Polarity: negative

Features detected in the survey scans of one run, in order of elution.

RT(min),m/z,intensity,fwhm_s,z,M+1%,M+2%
11.33,128.924,6.1e0,9,-,-,-
11.34,137.003,2.5e1,48,-,-,-
11.34,262.805,2.1e1,7,-,-,-
11.34,300.859,1.2e1,8,-,-,-
11.36,187.879,1.1e1,22,-,-,-
11.36,226.815,5.1e0,11,-,-,-
11.38,136.892,7.4e0,7,-,-,-
11.38,167.965,6.1e0,16,-,-,-
11.39,485.268,1.2e1,9,-,-,-
11.41,496.708,1.6e1,9,-,-,-
11.41,118.918,1.4e1,8,-,-,-
11.41,464.772,1.0e1,9,-,-,-
11.43,260.810,2.4e1,38,-,-,-
11.43,188.876,1.4e1,13,-,-,-
11.44,307.771,1.8e1,8,-,-,-
11.44,198.893,1.6e1,12,-,-,-
11.44,298.776,1.0e1,8,-,-,-
11.44,114.931,1.0e1,7,-,-,-
11.46,340.849,2.9e1,13,-,-,-
11.46,837.461,1.6e1,5,-,-,-
11.46,642.617,1.5e1,8,-,-,-
11.48,699.271,1.9e1,7,-,-,-
11.48,322.736,1.2e1,10,-,-,-
11.48,182.927,9.8e0,18,-,-,-
11.50,102.932,2.8e1,6,-,-,-
11.50,176.851,2.4e1,7,-,-,-
11.50,240.853,2.0e1,11,-,-,-
11.50,270.852,2.0e1,8,-,-,-
11.50,142.891,1.9e1,9,-,-,-
11.50,316.856,1.7e1,9,-,-,-
11.50,178.840,1.2e1,10,-,-,-
11.50,101.929,1.0e1,26,-,-,-
11.51,258.815,2.1e1,8,-,-,-
11.51,145.892,1.8e1,18,-,-,-
11.51,238.861,1.6e1,15,-,-,-
11.51,239.861,9.1e0,13,-,-,-
11.51,647.636,6.8e0,5,-,-,-
11.53,190.883,3.2e1,12,-,-,-
11.53,306.771,3.2e1,11,-,-,-
11.53,304.776,2.6e1,8,-,-,-
11.53,496.716,1.7e1,6,-,-,-
11.53,300.786,1.6e1,6,-,-,-
11.53,219.824,1.3e1,11,-,-,-
11.55,577.669,6.1e0,14,-,-,-
11.56,342.839,2.4e1,18,-,-,-
11.56,264.811,1.8e1,9,-,-,-
11.56,180.932,1.6e1,10,-,-,-
11.56,562.690,1.2e1,12,-,-,-
11.58,344.840,2.6e1,7,-,-,-
11.58,401.796,1.7e1,8,-,-,-
11.58,245.851,1.4e1,11,-,-,-
11.61,297.141,1.6e1,9,-,-,-
11.61,114.933,9.8e0,8,-,-,-
11.63,304.769,2.2e1,6,-,-,-
11.63,700.273,2.0e1,8,-,-,-
11.63,184.882,1.9e1,7,-,-,-
11.63,531.702,1.8e1,8,-,-,-
11.63,312.771,1.1e1,7,-,-,-
11.65,488.770,1.4e1,8,-,-,-
11.65,134.886,1.3e1,22,-,-,-
11.67,146.895,3.3e1,15,-,-,-
11.67,266.136,3.1e1,11,-,-,-
11.67,146.920,2.0e1,16,-,-,-
11.67,102.960,2.0e1,12,-,-,-
11.67,188.879,1.5e1,5,-,-,-
11.67,364.721,1.4e1,12,-,-,-
11.67,127.925,7.1e0,7,-,-,-
11.68,529.701,1.6e1,6,-,-,-
11.68,322.740,1.5e1,9,-,-,-
11.68,561.151,1.3e1,9,-,-,-
11.68,220.819,1.3e1,8,-,-,-
11.68,186.880,1.2e1,7,-,-,-
11.68,218.816,8.9e0,11,-,-,-
11.70,337.190,1.4e1,12,-,-,-
11.70,479.183,1.2e1,8,-,-,-
11.72,651.624,1.3e1,10,-,-,-
11.72,163.886,1.3e1,22,-,-,-
11.72,250.859,1.3e1,5,-,-,-
11.72,243.808,1.2e1,13,-,-,-
11.72,166.860,7.1e0,9,-,-,-
11.73,346.820,1.4e1,7,-,-,-
11.73,167.963,1.0e1,14,-,-,-
11.77,143.895,1.8e1,8,-,-,-
11.77,104.924,1.2e1,28,-,-,-
11.78,330.766,1.0e1,6,-,-,-
11.78,181.888,6.1e0,8,-,-,-
11.80,145.889,1.7e1,9,-,-,-
11.80,261.813,1.6e1,12,-,-,-
11.80,303.774,1.5e1,12,-,-,-
11.80,566.687,1.2e1,10,-,-,-
11.82,142.887,1.6e1,8,-,-,-
11.84,201.885,2.5e1,26,-,-,-
11.84,446.697,1.4e1,7,-,-,-
11.85,270.855,2.8e1,31,-,-,-
11.85,791.432,1.9e1,12,-,-,-
11.85,208.859,8.1e0,7,-,-,-
11.87,531.698,1.8e1,10,-,-,-
11.87,401.787,1.8e1,10,-,-,-
11.87,190.878,1.6e1,16,-,-,-
11.87,430.787,1.3e1,8,-,-,-
